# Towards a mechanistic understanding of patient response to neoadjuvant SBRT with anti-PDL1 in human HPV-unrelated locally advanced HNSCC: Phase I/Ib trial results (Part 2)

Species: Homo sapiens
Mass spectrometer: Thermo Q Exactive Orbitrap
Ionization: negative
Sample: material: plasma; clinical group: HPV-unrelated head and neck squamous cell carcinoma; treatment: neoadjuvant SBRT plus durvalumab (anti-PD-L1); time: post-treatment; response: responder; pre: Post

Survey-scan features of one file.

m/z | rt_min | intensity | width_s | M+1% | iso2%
197.807 | 0.09 | 2.5e5 | 6 | - | -
219.011 | 0.55 | 3.7e5 | 3 | - | -
439.963 | 0.57 | 1.2e6 | 4 | - | -
231.457 | 0.57 | 2.7e5 | 4 | - | -
438.966 | 0.57 | 1.5e6 | 4 | - | -
292.945 | 0.57 | 1.3e6 | 5 | - | -
293.942 | 0.57 | 1.1e6 | 4 | - | -
306.960 | 0.57 | 1.0e6 | 5 | - | -
436.965 | 0.57 | 8.4e5 | 4 | - | -
229.958 | 0.57 | 6.3e5 | 4 | 16 | -
248.934 | 0.57 | 6.1e5 | 5 | - | -
243.931 | 0.57 | 5.6e5 | 3 | - | -
203.947 | 0.57 | 4.8e5 | 5 | - | -
308.956 | 0.57 | 4.5e5 | 4 | - | -
304.960 | 0.57 | 4.0e5 | 3 | - | -
303.952 | 0.57 | 2.3e5 | 2 | - | -
307.958 | 0.58 | 8.3e5 | 3 | - | -
290.944 | 0.58 | 6.0e5 | 4 | - | -
264.952 | 0.58 | 2.2e5 | 2 | - | -
202.948 | 0.59 | 9.5e5 | 5 | - | -
407.004 | 0.59 | 9.0e5 | 3 | 14 | -
232.988 | 0.59 | 7.2e5 | 3 | - | -
440.961 | 0.59 | 5.8e5 | 4 | - | -
628.992 | 0.59 | 5.7e5 | 3 | 31 | -
244.938 | 0.59 | 5.3e5 | 4 | - | -
202.998 | 0.59 | 3.4e6 | 3 | 14 | -
630.993 | 0.59 | 2.4e6 | 3 | 60 | 43
246.939 | 0.59 | 1.3e6 | 5 | - | -
238.833 | 0.59 | 1.2e6 | 3 | - | -
294.940 | 0.59 | 6.3e5 | 5 | - | -
627.984 | 0.59 | 4.2e5 | 2 | - | -
406.992 | 0.59 | 3.1e5 | 3 | - | -
204.944 | 0.59 | 2.9e5 | 5 | - | -
433.962 | 0.59 | 2.5e5 | 2 | - | -
534.932 | 0.59 | 2.2e5 | 2 | - | -
217.475 | 0.60 | 6.8e6 | 3 | 13 | -
435.958 | 0.60 | 2.8e6 | 3 | - | -
391.032 | 0.60 | 2.1e6 | 3 | 19 | -
199.941 | 0.60 | 1.1e6 | 4 | - | -
261.942 | 0.60 | 6.2e5 | 4 | - | -
216.478 | 0.60 | 4.5e5 | 3 | - | -
168.910 | 0.60 | 2.2e5 | 1 | - | -
536.933 | 0.60 | 6.3e5 | 3 | - | -
194.926 | 0.60 | 6.0e5 | 2 | - | -
390.036 | 0.60 | 5.3e5 | 3 | - | -
538.929 | 0.60 | 4.2e5 | 2 | - | -
155.950 | 0.60 | 3.2e5 | 3 | - | -
533.924 | 0.60 | 2.9e5 | 2 | - | -
114.932 | 0.61 | 2.7e5 | 2 | - | -
145.966 | 0.61 | 2.2e5 | 3 | - | -
111.007 | 0.61 | 7.2e7 | 3 | 5 | 1
96.959 | 0.61 | 1.5e7 | 3 | - | -
613.020 | 0.61 | 4.7e6 | 2 | 25 | -
112.936 | 0.61 | 3.2e6 | 2 | - | -
154.997 | 0.61 | 1.6e6 | 3 | - | -
518.960 | 0.61 | 1.1e6 | 2 | - | -
190.800 | 0.61 | 1.1e6 | 3 | - | -
128.010 | 0.61 | 1.1e6 | 3 | - | -
191.236 | 0.61 | 9.3e5 | 2 | - | -
130.997 | 0.61 | 8.2e5 | 3 | - | -
207.015 | 0.61 | 7.6e5 | 3 | - | -
98.954 | 0.61 | 7.3e5 | 3 | - | -
383.047 | 0.61 | 6.8e5 | 3 | - | -
73.028 | 0.61 | 4.1e5 | 3 | - | -
191.019 | 0.62 | 2.2e9 | 3 | 7 | 1
173.008 | 0.62 | 2.7e7 | 2 | 7 | 1
405.028 | 0.62 | 2.7e7 | 1 | 16 | -
87.007 | 0.62 | 2.6e7 | 2 | 3 | -
129.018 | 0.62 | 1.4e7 | 3 | 5 | 1
147.029 | 0.62 | 8.1e6 | 3 | 5 | -
288.987 | 0.62 | 6.9e6 | 3 | 10 | -
85.028 | 0.62 | 6.3e6 | 2 | 4 | -
310.969 | 0.62 | 4.1e6 | 1 | - | -
420.993 | 0.62 | 3.4e6 | 1 | - | -
184.976 | 0.62 | 2.9e6 | 2 | - | -
84.020 | 0.62 | 2.7e6 | 2 | - | -
95.005 | 0.62 | 2.6e6 | 2 | - | -
246.977 | 0.62 | 2.1e6 | 2 | - | -
597.041 | 0.62 | 1.7e6 | 1 | - | -
205.035 | 0.62 | 1.6e6 | 2 | - | -
209.993 | 0.62 | 1.5e6 | 1 | - | -
133.013 | 0.62 | 1.4e6 | 2 | - | -
142.965 | 0.62 | 9.1e5 | 1 | - | -
191.239 | 0.62 | 8.7e5 | 2 | - | -
101.023 | 0.62 | 8.5e5 | 3 | - | -
228.966 | 0.62 | 7.2e5 | 1 | - | -
230.030 | 0.62 | 6.1e5 | 3 | - | -
202.987 | 0.62 | 5.7e5 | 1 | - | -
274.972 | 0.62 | 1.3e7 | 2 | 6 | -
258.994 | 0.62 | 4.1e6 | 1 | - | -
168.998 | 0.62 | 3.4e6 | 1 | - | -
259.007 | 0.62 | 3.1e6 | 2 | - | -
273.010 | 0.62 | 2.9e6 | 1 | - | -
170.960 | 0.62 | 2.2e6 | 2 | - | -
154.982 | 0.62 | 2.0e6 | 1 | - | -
230.982 | 0.62 | 1.5e6 | 1 | - | -
126.987 | 0.62 | 9.8e5 | 1 | - | -
244.998 | 0.62 | 4.4e5 | 1 | - | -
100.998 | 0.62 | 4.0e5 | 3 | - | -
145.013 | 0.62 | 4.0e5 | 2 | - | -
213.001 | 0.63 | 1.3e7 | 2 | 7 | -
96.968 | 0.63 | 7.0e6 | 2 | - | -
448.992 | 0.63 | 2.6e6 | 1 | - | -
146.045 | 0.63 | 1.7e6 | 2 | - | -
169.011 | 0.63 | 1.5e6 | 1 | - | -
280.977 | 0.63 | 9.3e5 | 1 | - | -
270.960 | 0.63 | 8.5e6 | 1 | - | -
280.989 | 0.63 | 6.0e6 | 2 | 8 | -
248.978 | 0.63 | 3.8e6 | 1 | - | -
328.919 | 0.63 | 3.2e6 | 1 | - | -
272.957 | 0.63 | 2.7e6 | 1 | - | -
330.916 | 0.63 | 2.1e6 | 1 | - | -
295.004 | 0.63 | 1.7e6 | 2 | - | -
338.947 | 0.63 | 1.4e6 | 1 | - | -
388.874 | 0.63 | 1.4e6 | 1 | - | -
250.975 | 0.63 | 1.1e6 | 1 | - | -
348.976 | 0.63 | 7.0e5 | 1 | - | -
360.930 | 0.63 | 5.5e5 | 2 | - | -
444.836 | 0.63 | 5.3e5 | 1 | - | -
234.983 | 0.63 | 4.9e5 | 1 | - | -
340.944 | 0.63 | 4.4e5 | 1 | - | -
134.893 | 0.63 | 3.9e5 | 1 | - | -
362.992 | 0.63 | 3.9e5 | 1 | - | -
195.050 | 0.63 | 3.7e5 | 1 | - | -
164.956 | 0.63 | 3.0e5 | 3 | - | -
352.963 | 0.63 | 2.4e5 | 1 | - | -
326.759 | 0.64 | 2.5e6 | 1 | - | -
386.877 | 0.64 | 1.3e6 | 1 | - | -
350.901 | 0.64 | 1.1e6 | 1 | - | -
154.927 | 0.64 | 1.1e6 | 1 | - | -
160.841 | 0.64 | 8.9e5 | 1 | - | -
408.859 | 0.64 | 8.1e5 | 1 | - | -
162.838 | 0.64 | 7.5e5 | 1 | - | -
352.898 | 0.64 | 6.5e5 | 1 | - | -
528.771 | 0.64 | 3.8e5 | 1 | - | -
234.868 | 0.64 | 3.6e5 | 1 | - | -
135.029 | 0.64 | 2.5e5 | 2 | - | -
92.926 | 0.64 | 5.5e7 | 1 | - | -
94.924 | 0.64 | 3.8e7 | 1 | - | -
268.801 | 0.64 | 1.1e7 | 1 | - | -
270.798 | 0.64 | 7.1e6 | 1 | - | -
266.804 | 0.64 | 7.1e6 | 1 | - | -
96.921 | 0.64 | 6.1e6 | 1 | - | -
152.882 | 0.64 | 4.9e6 | 1 | - | -
150.885 | 0.64 | 4.8e6 | 1 | - | -
288.778 | 0.64 | 4.3e6 | 2 | - | -
278.830 | 0.64 | 3.4e6 | 1 | - | -
210.842 | 0.64 | 3.3e6 | 1 | - | -
175.024 | 0.64 | 3.2e6 | 2 | 6 | -
276.832 | 0.64 | 2.7e6 | 1 | - | -
208.845 | 0.64 | 2.5e6 | 1 | - | -
272.795 | 0.64 | 2.2e6 | 1 | - | -
328.756 | 0.64 | 2.1e6 | 1 | - | -
280.827 | 0.64 | 1.8e6 | 1 | - | -
154.880 | 0.64 | 1.5e6 | 1 | - | -
290.775 | 0.64 | 1.4e6 | 2 | - | -
220.870 | 0.64 | 1.3e6 | 1 | - | -
218.873 | 0.64 | 1.3e6 | 2 | - | -
292.845 | 0.64 | 8.7e5 | 1 | - | -
336.788 | 0.64 | 8.7e5 | 1 | - | -
160.914 | 0.64 | 8.6e5 | 2 | - | -
290.848 | 0.64 | 6.4e5 | 1 | - | -
334.791 | 0.64 | 5.7e5 | 1 | - | -
346.817 | 0.64 | 5.1e5 | 1 | - | -
338.785 | 0.64 | 4.8e5 | 1 | - | -
360.833 | 0.64 | 4.3e5 | 1 | - | -
344.820 | 0.64 | 4.0e5 | 1 | - | -
404.775 | 0.64 | 4.0e5 | 1 | - | -
290.856 | 0.64 | 3.9e5 | 2 | - | -
222.867 | 0.64 | 3.8e5 | 1 | - | -
80.915 | 0.65 | 5.6e7 | 2 | - | -
78.917 | 0.65 | 5.2e7 | 2 | - | -
102.955 | 0.65 | 1.5e7 | 2 | 1 | 35
146.982 | 0.65 | 1.1e7 | 1 | 3 | 33
145.049 | 0.65 | 1.1e7 | 2 | 6 | -
138.874 | 0.65 | 7.7e6 | 1 | - | -
201.037 | 0.65 | 6.6e6 | 1 | - | -
136.876 | 0.65 | 6.0e6 | 1 | - | -
192.930 | 0.65 | 1.6e6 | 1 | - | -
190.932 | 0.65 | 1.5e6 | 1 | - | -
286.861 | 0.65 | 1.5e6 | 2 | - | -
288.858 | 0.65 | 1.4e6 | 2 | - | -
228.902 | 0.65 | 1.0e6 | 2 | - | -
300.877 | 0.65 | 9.5e5 | 2 | - | -
302.874 | 0.65 | 8.9e5 | 2 | - | -
230.899 | 0.65 | 6.4e5 | 2 | - | -
162.911 | 0.65 | 5.3e5 | 2 | - | -
316.890 | 0.65 | 3.7e5 | 1 | - | -
314.893 | 0.65 | 3.2e5 | 1 | - | -
370.861 | 0.65 | 3.0e5 | 2 | - | -
356.846 | 0.65 | 2.9e5 | 1 | - | -
382.880 | 0.65 | 2.6e5 | 1 | - | -
354.849 | 0.65 | 2.4e5 | 1 | - | -
384.877 | 0.65 | 2.3e5 | 1 | - | -
89.023 | 0.65 | 8.8e7 | 2 | 3 | 1
116.971 | 0.65 | 8.0e6 | 2 | - | -
157.011 | 0.65 | 7.2e6 | 2 | 3 | -
171.026 | 0.65 | 3.8e6 | 2 | - | -
118.968 | 0.65 | 2.9e6 | 2 | - | -
128.034 | 0.65 | 1.9e6 | 1 | - | -
148.903 | 0.65 | 1.1e6 | 2 | - | -
238.931 | 0.65 | 1.1e6 | 2 | - | -
310.906 | 0.65 | 1.0e6 | 1 | - | -
320.935 | 0.65 | 9.0e5 | 2 | - | -
296.890 | 0.65 | 8.7e5 | 2 | - | -
184.959 | 0.65 | 8.2e5 | 2 | - | -
170.943 | 0.65 | 7.8e5 | 2 | - | -
203.020 | 0.65 | 7.4e5 | 1 | - | -
242.918 | 0.65 | 7.4e5 | 2 | - | -
324.921 | 0.65 | 7.1e5 | 1 | - | -
312.903 | 0.65 | 6.7e5 | 1 | - | -
326.918 | 0.65 | 6.0e5 | 1 | - | -
235.019 | 0.65 | 5.6e5 | 2 | - | -
298.887 | 0.65 | 5.5e5 | 2 | - | -
160.921 | 0.65 | 5.2e5 | 1 | - | -
378.893 | 0.65 | 5.1e5 | 1 | - | -
306.919 | 0.65 | 5.1e5 | 2 | - | -
282.958 | 0.65 | 4.8e5 | 1 | - | -
392.909 | 0.65 | 4.7e5 | 1 | - | -
162.919 | 0.65 | 4.7e5 | 1 | - | -
244.915 | 0.65 | 4.4e5 | 2 | - | -
104.034 | 0.65 | 4.2e5 | 2 | - | -
338.937 | 0.65 | 3.9e5 | 1 | - | -
256.934 | 0.65 | 3.6e5 | 1 | - | -
394.905 | 0.65 | 3.2e5 | 1 | - | -
240.928 | 0.65 | 2.9e5 | 2 | - | -
380.890 | 0.65 | 2.8e5 | 1 | - | -
145.998 | 0.65 | 2.7e5 | 1 | - | -
378.976 | 0.65 | 2.6e5 | 1 | - | -
350.946 | 0.65 | 2.6e5 | 1 | - | -
364.961 | 0.65 | 2.5e5 | 1 | - | -
474.912 | 0.65 | 2.4e5 | 1 | - | -
186.956 | 0.65 | 2.3e5 | 1 | - | -
172.940 | 0.65 | 2.3e5 | 2 | - | -
200.053 | 0.65 | 2.3e5 | 2 | - | -
176.009 | 0.65 | 2.2e5 | 1 | - | -
131.045 | 0.65 | 2.1e5 | 2 | - | -
215.032 | 0.66 | 1.8e7 | 1 | 6 | 32
87.007 | 0.66 | 6.2e6 | 1 | - | -
145.061 | 0.66 | 5.4e6 | 2 | 5 | -
269.088 | 0.66 | 3.5e6 | 1 | 12 | -
258.982 | 0.66 | 2.4e6 | 1 | 6 | 105
334.950 | 0.66 | 1.1e6 | 1 | - | -
252.947 | 0.66 | 1.0e6 | 2 | - | -
266.963 | 0.66 | 9.6e5 | 2 | - | -
348.966 | 0.66 | 9.2e5 | 1 | - | -
213.049 | 0.66 | 8.5e5 | 2 | - | -
118.050 | 0.66 | 8.0e5 | 2 | - | -
124.006 | 0.66 | 7.4e5 | 2 | - | -
416.953 | 0.66 | 6.0e5 | 1 | - | -
156.027 | 0.66 | 5.2e5 | 2 | - | -
430.969 | 0.66 | 5.2e5 | 2 | - | -
402.937 | 0.66 | 5.1e5 | 2 | - | -
239.015 | 0.66 | 4.6e5 | 2 | - | -
307.002 | 0.66 | 4.6e5 | 1 | - | -
198.975 | 0.66 | 4.4e5 | 1 | - | -
74.023 | 0.66 | 4.4e5 | 2 | - | -
321.018 | 0.66 | 4.3e5 | 1 | - | -
177.039 | 0.66 | 4.2e5 | 1 | - | -
213.016 | 0.66 | 4.1e5 | 1 | - | -
498.956 | 0.66 | 3.9e5 | 1 | - | -
254.944 | 0.66 | 3.8e5 | 2 | - | -
362.981 | 0.66 | 3.7e5 | 1 | - | -
484.941 | 0.66 | 3.4e5 | 1 | - | -
336.947 | 0.66 | 3.4e5 | 1 | - | -
253.030 | 0.66 | 3.2e5 | 1 | - | -
388.922 | 0.66 | 3.1e5 | 2 | - | -
322.931 | 0.66 | 2.8e5 | 1 | - | -
350.963 | 0.66 | 2.7e5 | 1 | - | -
131.081 | 0.66 | 2.5e5 | 3 | - | -
377.007 | 0.66 | 2.4e5 | 2 | - | -
174.087 | 0.66 | 2.4e5 | 2 | - | -
470.925 | 0.66 | 2.4e5 | 1 | - | -
167.020 | 0.67 | 2.5e7 | 1 | 5 | -
141.016 | 0.67 | 1.5e7 | 6 | - | -
179.055 | 0.67 | 1.1e7 | 2 | 6 | 1
225.061 | 0.67 | 4.4e6 | 2 | 7 | 8
103.039 | 0.67 | 4.3e6 | 2 | 5 | -
101.023 | 0.67 | 3.3e6 | 2 | 4 | -
113.023 | 0.67 | 2.2e6 | 2 | - | -
209.004 | 0.67 | 2.2e6 | 2 | - | -
161.044 | 0.67 | 2.1e6 | 2 | - | -
71.012 | 0.67 | 2.1e6 | 2 | - | -
119.034 | 0.67 | 2.0e6 | 2 | - | -
143.034 | 0.67 | 1.8e6 | 2 | - | -
223.019 | 0.67 | 1.3e6 | 2 | - | -
305.023 | 0.67 | 1.3e6 | 5 | 9 | -
88.039 | 0.67 | 1.1e6 | 2 | - | -
455.013 | 0.67 | 7.1e5 | 2 | - | -
239.077 | 0.67 | 6.7e5 | 2 | - | -
387.026 | 0.67 | 6.7e5 | 5 | - | -
131.034 | 0.67 | 6.7e5 | 1 | - | -
235.008 | 0.67 | 4.9e5 | 1 | - | -
186.037 | 0.67 | 3.0e5 | 2 | - | -
149.044 | 0.67 | 3.0e5 | 2 | - | -
307.065 | 0.67 | 2.8e5 | 2 | - | -
168.017 | 0.67 | 2.8e5 | 1 | - | -
170.042 | 0.67 | 2.6e5 | 1 | - | -
469.029 | 0.67 | 2.3e5 | 2 | - | -
293.049 | 0.67 | 2.3e5 | 2 | - | -
566.944 | 0.67 | 2.3e5 | 1 | - | -
373.010 | 0.67 | 1.8e6 | 2 | - | -
154.061 | 0.67 | 7.5e5 | 2 | - | -
576.973 | 0.67 | 4.6e5 | 1 | - | -
590.988 | 0.67 | 3.9e5 | 1 | - | -
537.016 | 0.67 | 3.4e5 | 1 | - | -
185.042 | 0.67 | 2.3e5 | 2 | - | -
102.055 | 0.67 | 2.1e5 | 1 | - | -
114.055 | 0.68 | 3.0e6 | 1 | - | -
182.042 | 0.68 | 8.6e5 | 1 | - | -
126.904 | 0.68 | 3.2e8 | 2 | - | -
203.092 | 0.68 | 4.4e7 | 2 | 9 | 1
398.849 | 0.68 | 8.8e6 | 1 | 7 | -
526.761 | 0.68 | 8.7e6 | 1 | 8 | -
116.070 | 0.68 | 5.7e6 | 1 | 5 | -
312.948 | 0.68 | 4.8e6 | 1 | 10 | -
458.871 | 0.68 | 3.9e6 | 1 | 11 | -
276.799 | 0.68 | 3.7e6 | 1 | - | -
83.049 | 0.68 | 1.9e6 | 2 | 5 | -
115.039 | 0.68 | 1.7e6 | 2 | - | -
612.762 | 0.68 | 1.5e6 | 1 | - | -
792.826 | 0.68 | 1.4e6 | 1 | 23 | -
209.066 | 0.68 | 1.2e6 | 2 | - | -
117.054 | 0.68 | 1.2e6 | 2 | - | -
670.721 | 0.68 | 1.0e6 | 1 | - | -
164.037 | 0.68 | 8.2e5 | 1 | - | -
223.082 | 0.68 | 7.7e5 | 2 | - | -
486.865 | 0.68 | 5.5e5 | 1 | - | -
197.031 | 0.68 | 5.3e5 | 1 | - | -
383.156 | 0.68 | 4.6e5 | 1 | - | -
838.844 | 0.68 | 4.6e5 | 1 | - | -
131.070 | 0.68 | 4.4e5 | 1 | - | -
243.062 | 0.68 | 4.0e5 | 1 | - | -
241.084 | 0.68 | 3.4e5 | 1 | - | -
266.062 | 0.68 | 2.8e5 | 1 | - | -
590.754 | 0.68 | 2.8e5 | 1 | - | -
199.037 | 0.68 | 2.7e5 | 1 | - | -
481.886 | 0.68 | 2.6e5 | 1 | - | -
159.065 | 0.68 | 2.6e5 | 1 | - | -
400.865 | 0.68 | 2.6e5 | 1 | - | -
81.033 | 0.68 | 2.5e5 | 1 | - | -
672.718 | 0.68 | 2.5e5 | 1 | - | -
296.135 | 0.68 | 2.3e5 | 1 | - | -
440.860 | 0.69 | 3.2e7 | 1 | 10 | 1
568.772 | 0.69 | 3.0e7 | 1 | 11 | 1
680.750 | 0.69 | 1.6e7 | 1 | 14 | 2
694.765 | 0.69 | 7.7e6 | 1 | 15 | 3
130.086 | 0.69 | 7.0e6 | 1 | 7 | -
129.054 | 0.69 | 5.3e6 | 2 | 4 | -
180.066 | 0.69 | 4.2e6 | 1 | 9 | -
271.080 | 0.69 | 2.9e6 | 1 | 12 | -
586.783 | 0.69 | 2.4e6 | 1 | 10 | -
198.074 | 0.69 | 2.2e6 | 1 | 11 | -
184.058 | 0.69 | 1.7e6 | 2 | - | -
702.731 | 0.69 | 1.7e6 | 1 | 15 | -
285.095 | 0.69 | 1.4e6 | 1 | 12 | -
472.886 | 0.69 | 1.3e6 | 1 | 12 | -
748.737 | 0.69 | 1.3e6 | 1 | 15 | -
770.719 | 0.69 | 1.3e6 | 1 | 17 | -
194.891 | 0.69 | 1.0e6 | 1 | - | -
784.735 | 0.69 | 9.3e5 | 1 | 17 | -
716.747 | 0.69 | 8.8e5 | 1 | 16 | -
762.753 | 0.69 | 7.7e5 | 1 | 18 | -
212.002 | 0.69 | 5.9e5 | 1 | - | -
634.744 | 0.69 | 5.7e5 | 1 | - | -
112.050 | 0.69 | 5.7e5 | 1 | - | -
212.090 | 0.69 | 5.6e5 | 1 | - | -
135.030 | 0.69 | 5.4e5 | 1 | - | -
238.077 | 0.69 | 4.9e5 | 1 | - | -
224.061 | 0.69 | 4.8e5 | 1 | - | -
173.986 | 0.69 | 4.7e5 | 1 | - | -
852.722 | 0.69 | 4.7e5 | 1 | 13 | -
798.751 | 0.69 | 4.5e5 | 1 | - | -
165.031 | 0.69 | 4.4e5 | 1 | - | -
121.028 | 0.69 | 4.4e5 | 3 | - | -
838.707 | 0.69 | 4.3e5 | 1 | 20 | -
776.769 | 0.69 | 4.2e5 | 1 | - | -
462.841 | 0.69 | 4.1e5 | 1 | - | -
188.985 | 0.69 | 4.0e5 | 1 | - | -
148.042 | 0.69 | 3.7e5 | 1 | - | -
197.042 | 0.69 | 3.6e5 | 1 | - | -
353.083 | 0.69 | 3.6e5 | 1 | - | -
248.054 | 0.69 | 3.5e5 | 1 | - | -
339.067 | 0.69 | 3.5e5 | 1 | - | -
208.907 | 0.69 | 3.5e5 | 1 | - | -
866.738 | 0.69 | 3.1e5 | 2 | 19 | -
187.097 | 0.69 | 2.9e5 | 1 | - | -
636.760 | 0.69 | 2.8e5 | 1 | - | -
816.726 | 0.69 | 2.8e5 | 1 | - | -
255.087 | 0.69 | 2.7e5 | 1 | - | -
213.043 | 0.69 | 2.5e5 | 1 | - | -
246.074 | 0.69 | 2.3e5 | 1 | - | -
164.071 | 0.69 | 1.6e6 | 2 | 10 | -
100.932 | 0.69 | 2.8e5 | 3 | - | -
232.059 | 0.69 | 2.6e5 | 2 | - | -
920.709 | 0.69 | 2.3e5 | 2 | - | -
358.995 | 0.71 | 2.7e6 | 4 | 8 | -
426.982 | 0.71 | 1.6e6 | 4 | - | -
508.985 | 0.71 | 1.0e6 | 3 | 11 | -
523.001 | 0.71 | 6.7e5 | 3 | 12 | -
